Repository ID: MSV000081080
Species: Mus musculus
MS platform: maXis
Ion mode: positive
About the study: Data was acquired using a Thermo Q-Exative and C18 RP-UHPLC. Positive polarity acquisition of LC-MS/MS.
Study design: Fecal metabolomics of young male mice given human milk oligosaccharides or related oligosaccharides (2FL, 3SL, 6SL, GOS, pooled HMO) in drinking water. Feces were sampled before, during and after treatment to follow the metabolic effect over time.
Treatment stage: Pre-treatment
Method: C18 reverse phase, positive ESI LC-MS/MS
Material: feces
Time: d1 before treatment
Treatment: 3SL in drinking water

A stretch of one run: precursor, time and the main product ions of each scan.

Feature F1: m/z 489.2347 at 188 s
Abundant, above 50% of base peak: 255.1000 / 297.1139 / 489.2336
Less abundant, 10-50%: 100.0498 / 113.0702 / 126.0641 / 147.0447 / 157.1325 / 171.0878 / 175.0467 / 177.0542 / 201.1239 / 205.1185 / 219.0691 / 256.0993 / 269.0320 / 272.1529 / 346.1248 / 354.1713 / 366.1751 / 410.1732 / 443.2559

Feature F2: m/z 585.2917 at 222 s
Abundant, above 50% of base peak: 166.0499
Less abundant, 10-50%: 116.0719 / 120.0795 / 122.0598 / 138.0559 / 167.0531 / 295.1645 / 541.2660 / 542.2611 / 585.2905
Low abundance, below 10%: 110.0734 / 148.0357 / 156.0786 / 210.0760 / 251.1399 / 263.1361 / 267.1128 / 295.1037 / 296.1667 / 323.1611 / 387.0747 / 583.3464

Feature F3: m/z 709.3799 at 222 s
Abundant, above 50% of base peak: 709.3814
Less abundant, 10-50%: 203.0726 / 213.1263 / 219.0684 / 250.1436 / 263.1406 / 267.1706 / 290.1472 / 343.1674 / 363.1862 / 369.0662 / 407.1949 / 415.2192 / 419.8190 / 426.1918 / 429.1779 / 443.2187 / 503.7328 / 622.3032 / 626.2819 / 630.3111 / 707.2712

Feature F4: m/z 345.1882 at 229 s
Abundant, above 50% of base peak: 273.1671 / 345.1879
Less abundant, 10-50%: 274.1715
Low abundance, below 10%: 172.0288 / 174.0970

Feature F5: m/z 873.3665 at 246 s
Abundant, above 50% of base peak: 433.1729 / 463.1828
Less abundant, 10-50%: 434.1753 / 464.1856
Low abundance, below 10%: 177.0536 / 187.1505 / 265.1555 / 435.1754 / 435.2798 / 436.1848 / 441.2052 / 463.2607 / 465.1859 / 466.2045 / 870.5160

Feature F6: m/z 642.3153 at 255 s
Abundant, above 50% of base peak: 642.3151
Low abundance, below 10%: 110.0690 / 156.0746 / 167.0692 / 173.1346 / 185.1281 / 187.1479 / 214.0821 / 216.1028 / 258.1120 / 277.2115 / 299.1060 / 327.1287 / 332.0308 / 359.0122 / 384.1159 / 408.2663 / 421.1519 / 437.2776 / 459.1807 / 529.2474 / 627.2771

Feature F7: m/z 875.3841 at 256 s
Abundant, above 50% of base peak: 875.3840
Low abundance, below 10%: 167.0687 / 177.0536 / 180.1066 / 193.0906 / 244.1310 / 249.0994 / 265.1638 / 421.0869 / 432.2022 / 447.2726 / 448.2635 / 450.1647 / 459.1893 / 477.2033 / 561.2465 / 581.1422 / 605.1310 / 729.4965 / 731.1769 / 758.4141 / 873.3644

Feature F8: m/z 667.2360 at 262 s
Abundant, above 50% of base peak: 667.2396
Less abundant, 10-50%: 132.0920 / 149.0573 / 149.1350 / 175.0401 / 177.0574 / 228.1125 / 229.1165 / 295.1091 / 308.1590 / 313.0676 / 325.0993 / 381.1004 / 389.8492 / 394.6723 / 399.1517 / 414.0915 / 440.1421 / 592.4636 / 620.3461 / 640.7626 / 665.2902

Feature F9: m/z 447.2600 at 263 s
Abundant, above 50% of base peak: 375.2356 / 447.2573
Less abundant, 10-50%: 376.2400
Low abundance, below 10%: 120.0800 / 121.1029 / 136.0603 / 137.0617 / 145.1028 / 177.0559 / 187.1090 / 213.1639 / 256.0658 / 259.1510 / 273.2230 / 289.0983 / 333.1754 / 351.1809 / 360.2148 / 369.1979 / 383.3020 / 429.1572 / 445.2603

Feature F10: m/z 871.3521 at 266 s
Abundant, above 50% of base peak: 871.3517
Low abundance, below 10%: 177.0551 / 254.8044 / 335.2336 / 362.2137 / 366.1439 / 387.8459 / 403.1731 / 469.1656 / 501.3068 / 511.2952 / 594.7270 / 626.2073 / 663.7505 / 671.2498 / 688.2495 / 736.6568 / 738.0225 / 738.0981 / 770.4344 / 863.8082 / 868.5096

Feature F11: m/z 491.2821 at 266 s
Abundant, above 50% of base peak: 419.2620 / 491.2821
Less abundant, 10-50%: 420.2661
Low abundance, below 10%: 128.0743 / 130.0865 / 161.1316 / 171.1140 / 183.1151 / 226.1221 / 229.0754 / 279.1664 / 333.1733 / 334.1825 / 339.1970 / 349.1622 / 351.1864 / 352.1833 / 369.1934 / 385.2195 / 407.2566 / 448.2727 / 465.2466

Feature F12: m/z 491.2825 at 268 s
Abundant, above 50% of base peak: 419.2600 / 491.2820
Less abundant, 10-50%: 180.1001 / 351.1799 / 368.1327 / 369.1955 / 420.2625
Low abundance, below 10%: 153.0495 / 163.1153 / 173.1313 / 177.0531 / 203.1745 / 227.1406 / 251.1029 / 258.1798 / 275.1051 / 339.1906 / 367.1265 / 387.2104 / 433.2818 / 447.2738 / 474.3280

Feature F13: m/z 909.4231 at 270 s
Abundant, above 50% of base peak: 909.4238
Less abundant, 10-50%: 129.1023 / 905.3824 / 905.4034 / 906.4058
Low abundance, below 10%: 131.1364 / 157.1120 / 169.1341 / 177.1255 / 183.0701 / 201.1234 / 208.0733 / 235.1436 / 245.1406 / 465.7640 / 566.3663 / 579.2648 / 582.0145 / 591.1721 / 643.2567 / 828.3974 / 907.3986

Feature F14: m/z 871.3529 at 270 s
Abundant, above 50% of base peak: 871.3516
Low abundance, below 10%: 84.0807 / 95.0848 / 104.0631 / 129.0639 / 155.0851 / 163.0452 / 167.0780 / 178.0660 / 267.0868 / 361.1285 / 420.3731 / 479.7469 / 484.3079 / 493.2076 / 499.2569 / 516.2924 / 536.3173 / 540.6629 / 556.1954 / 590.2444 / 869.3230

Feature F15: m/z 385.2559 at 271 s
Abundant, above 50% of base peak: 385.2544
Less abundant, 10-50%: 95.0866 / 96.0798 / 105.0712 / 106.0844 / 113.1181 / 159.1149 / 185.1307 / 197.1236 / 206.1091 / 211.1108 / 227.1373 / 238.1770 / 243.1700 / 272.1360 / 303.1294 / 307.1679 / 309.0755 / 337.0661 / 382.9824 / 383.2420 / 383.2774

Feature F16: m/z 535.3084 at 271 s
Abundant, above 50% of base peak: 463.2863 / 535.3073
Less abundant, 10-50%: 464.2890
Low abundance, below 10%: 95.0886 / 142.9380 / 144.9365 / 147.0432 / 147.1217 / 206.1158 / 209.1100 / 255.1132 / 326.2177 / 405.2507 / 411.2260 / 412.2583 / 463.2271 / 465.2911 / 482.2541 / 497.2924 / 533.1942 / 533.3346 / 533.3542

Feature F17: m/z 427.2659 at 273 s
Abundant, above 50% of base peak: 427.2626
Less abundant, 10-50%: 131.0839 / 137.0565 / 162.0663 / 171.1112 / 215.1124 / 271.2080 / 353.2375 / 425.2136 / 425.2427 / 425.3193
Low abundance, below 10%: 91.0534 / 179.7992 / 227.1771 / 297.0679 / 326.0870 / 327.1900 / 334.9632 / 335.2327 / 337.0622 / 408.2710 / 424.3156

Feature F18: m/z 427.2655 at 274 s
Abundant, above 50% of base peak: 427.2637
Less abundant, 10-50%: 110.0688 / 110.9737 / 119.0843 / 137.0582 / 145.0271 / 177.0558 / 185.1378 / 198.0384 / 212.1566 / 219.0609 / 226.1166 / 239.0871 / 253.1894 / 285.1062 / 323.0823 / 325.1349 / 327.0752 / 341.0341 / 351.0906 / 353.2531 / 425.2536

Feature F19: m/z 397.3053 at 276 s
Abundant, above 50% of base peak: 121.0973 / 142.9417 / 143.0867 / 147.0807 / 183.1157 / 253.0857 / 271.1223 / 271.1753 / 272.1232 / 297.1335 / 307.0915 / 352.0846 / 355.2549 / 379.2840 / 381.2579 / 395.2012 / 395.2375
Less abundant, 10-50%: 101.9926 / 147.1193 / 161.1290 / 233.1099 / 255.1717

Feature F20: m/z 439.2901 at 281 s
Abundant, above 50% of base peak: 131.0722 / 137.0594 / 351.0875
Less abundant, 10-50%: 95.0869 / 117.0325 / 122.0356 / 143.0895 / 145.0288 / 177.0555 / 178.0595 / 220.0750 / 250.1427 / 265.0843 / 279.0938 / 291.0696 / 307.0984 / 308.0744 / 319.0652 / 323.0860 / 325.1117 / 349.1634 / 393.1956

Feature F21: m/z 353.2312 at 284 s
Abundant, above 50% of base peak: 353.2280
Less abundant, 10-50%: 93.0699 / 105.0673 / 107.0820 / 133.0350 / 133.0992 / 137.0655 / 144.0889 / 145.1010 / 147.0496 / 147.1123 / 148.0832 / 151.0371 / 157.0523 / 157.1038 / 169.1323 / 173.1296 / 185.1311 / 231.1400 / 269.1075 / 322.3867 / 351.2136

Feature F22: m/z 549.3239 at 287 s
Abundant, above 50% of base peak: 477.3005 / 549.3233
Less abundant, 10-50%: 478.3011 / 547.3554
Low abundance, below 10%: 126.0529 / 177.0532 / 221.1158 / 245.1520 / 272.0705 / 276.0824 / 281.1829 / 304.1410 / 317.1747 / 319.2384 / 351.2049 / 381.3029 / 455.3269 / 473.4794 / 477.4153 / 479.3122 / 525.2742 / 529.3494

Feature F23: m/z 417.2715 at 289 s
Abundant, above 50% of base peak: 417.2700
Less abundant, 10-50%: 147.1178 / 181.0467 / 198.1086
Low abundance, below 10%: 93.0449 / 109.1044 / 128.1080 / 139.1126 / 145.1025 / 153.0735 / 157.1081 / 175.1532 / 190.0554 / 287.2017 / 293.1104 / 295.2041 / 302.1458 / 338.0966 / 351.1790 / 369.1943 / 383.0778 / 398.6707

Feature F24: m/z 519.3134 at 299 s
Abundant, above 50% of base peak: 447.2928 / 519.3132
Less abundant, 10-50%: 448.2946
Low abundance, below 10%: 171.0906 / 181.0976 / 197.1090 / 197.1249 / 200.1427 / 215.1177 / 227.1538 / 328.2020 / 449.2956

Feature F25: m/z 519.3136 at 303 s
Abundant, above 50% of base peak: 447.2920 / 519.3132
Less abundant, 10-50%: 448.2956
Low abundance, below 10%: 389.2500 / 449.2961 / 516.3346

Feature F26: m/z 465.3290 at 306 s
Abundant, above 50% of base peak: 465.3286
Less abundant, 10-50%: 123.0419 / 156.1363 / 157.1014 / 337.2225 / 447.2424
Low abundance, below 10%: 149.1306 / 153.0972 / 155.0887 / 177.1254 / 201.1591 / 215.1847 / 225.1934 / 265.1086 / 275.1802 / 301.2018 / 319.2092 / 320.2137 / 353.1993 / 353.2404 / 407.1664 / 445.2218

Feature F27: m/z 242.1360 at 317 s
Abundant, above 50% of base peak: 97.9657 / 105.0692 / 170.0770 / 171.1189 / 196.0950 / 203.0967 / 206.1136
Less abundant, 10-50%: 107.0875 / 129.0686 / 131.0858 / 133.1014 / 143.0823 / 145.0990 / 147.1160 / 159.1184 / 175.0235 / 185.1320 / 187.1065 / 190.0946 / 197.1086 / 224.1242 / 239.1798

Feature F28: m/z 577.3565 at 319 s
Abundant, above 50% of base peak: 577.3569
Less abundant, 10-50%: 505.3344 / 506.3391
Low abundance, below 10%: 116.0672 / 142.9372 / 169.1392 / 176.1084 / 188.1408 / 203.1154 / 245.1659 / 273.1600 / 289.1920 / 317.1874 / 323.1735 / 355.2675 / 447.2950 / 505.3964 / 505.4041 / 545.3192

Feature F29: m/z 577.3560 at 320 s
Abundant, above 50% of base peak: 577.3564
Less abundant, 10-50%: 505.3356 / 506.3373
Low abundance, below 10%: 116.0688 / 142.9381 / 176.1103 / 289.1926 / 334.2405 / 385.2184 / 389.2501 / 447.2874 / 507.3412

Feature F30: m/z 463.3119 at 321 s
Abundant, above 50% of base peak: 463.3153
Less abundant, 10-50%: 161.1343 / 198.1424 / 303.1333
Low abundance, below 10%: 101.0793 / 133.1038 / 136.0746 / 147.0496 / 169.1019 / 177.2267 / 192.1441 / 213.1640 / 245.1086 / 295.1646 / 303.1904 / 314.1094 / 322.8901 / 335.0297 / 344.7749 / 424.0125 / 431.3303 / 461.3023
